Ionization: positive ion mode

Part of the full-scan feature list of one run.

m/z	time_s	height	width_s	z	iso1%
526.528	1033	4.1e1	7	-	-
537.512	1033	4.1e1	8	-	-
633.592	1033	3.6e1	6	-	-
716.692	1033	3.1e1	13	-	-
506.463	1033	2.8e1	8	-	-
619.448	1033	2.6e1	7	-	-
679.688	1033	2.3e1	5	-	-
380.334	1033	1.8e1	3	-	-
226.956	1033	1.7e1	3	-	-
512.394	1033	1.2e1	5	-	-
563.516	1033	5.3e1	9	-	-
630.587	1033	5.3e1	13	-	-
522.492	1033	4.3e1	16	-	-
567.547	1033	4.3e1	3	-	-
551.527	1033	4.1e1	5	-	-
445.315	1033	3.9e1	9	-	-
419.311	1033	3.7e1	11	-	-
583.596	1033	3.2e1	8	-	-
217.106	1033	3.1e1	15	-	-
575.524	1033	3.1e1	11	-	-
694.693	1033	2.6e1	2	-	-
715.584	1033	2.0e1	3	-	-
542.423	1033	1.7e1	9	-	-
250.182	1033	1.6e1	3	-	-
588.536	1034	5.8e1	13	-	-
676.664	1034	5.4e1	9	-	-
577.540	1034	5.0e1	8	-	-
644.603	1034	4.9e1	12	-	-
548.503	1034	4.6e1	5	-	-
560.509	1034	4.6e1	4	-	-
574.524	1034	4.4e1	5	-	-
539.528	1034	3.5e1	8	-	-
586.523	1034	3.4e1	4	-	-
371.280	1034	3.0e1	6	-	-
420.324	1034	1.7e1	4	-	-
516.456	1034	1.7e1	2	-	-
335.286	1034	1.5e1	8	-	-
497.482	1034	1.5e1	3	-	-
170.095	1034	1.4e1	7	-	-
662.642	1034	6.0e1	8	-	-
678.677	1034	5.6e1	3	-	-
579.554	1034	5.2e1	7	-	-
595.588	1034	5.1e1	11	-	-
672.637	1034	4.3e1	10	-	-
368.386	1034	3.3e1	4	-	-
645.585	1034	3.1e1	5	-	-
599.517	1034	2.8e1	6	-	-
633.451	1034	1.9e1	5	-	-
493.446	1034	1.6e1	3	-	-
761.570	1034	1.1e1	4	-	-
610.614	1035	5.7e1	18	-	-
540.535	1035	5.6e1	6	-	-
526.517	1035	5.2e1	6	-	-
546.484	1035	3.6e1	5	-	-
146.984	1035	3.6e1	20	-	-
112.090	1035	2.2e1	10	-	-
653.677	1035	2.1e1	4	-	-
669.696	1035	1.5e1	5	-	-
484.490	1035	1.5e1	5	-	-
538.520	1035	6.1e1	6	-	-
593.566	1035	5.1e1	5	-	-
621.605	1035	5.0e1	14	-	-
664.657	1035	4.8e1	3	-	-
313.235	1035	3.4e1	7	-	-
523.487	1035	2.5e1	11	-	-
265.964	1035	2.3e1	12	-	-
655.598	1035	2.2e1	4	-	-
424.361	1035	2.0e1	4	-	-
775.577	1035	1.6e1	5	-	-
524.498	1036	4.4e1	5	-	-
534.500	1036	4.3e1	7	-	-
406.325	1036	3.4e1	9	-	-
526.430	1036	3.1e1	6	-	-
452.396	1036	2.5e1	4	-	-
621.421	1036	2.4e1	6	-	-
703.694	1036	1.8e1	4	-	-
685.641	1036	1.4e1	4	-	-
562.525	1036	5.6e1	15	-	-
576.538	1036	5.3e1	3	-	-
591.561	1036	5.1e1	6	-	-
565.540	1036	4.0e1	7	-	-
631.588	1036	3.5e1	10	-	-
617.572	1036	3.4e1	12	-	-
670.631	1036	3.1e1	5	-	-
513.402	1036	2.3e1	3	-	-
693.688	1036	1.9e1	6	-	-
438.389	1036	1.8e1	6	-	-
136.022	1036	1.3e1	5	-	-
399.315	1037	4.6e1	9	-	-
630.592	1037	4.3e1	3	-	-
688.659	1037	4.3e1	11	-	-
600.545	1037	3.9e1	5	-	-
619.587	1037	3.9e1	8	-	-
385.294	1037	3.2e1	5	-	-
521.468	1037	2.9e1	3	-	-
555.561	1037	2.7e1	3	-	-
505.440	1037	1.6e1	9	-	-
554.550	1037	5.8e1	7	-	-
652.665	1037	4.9e1	4	-	-
536.518	1037	4.8e1	8	-	-
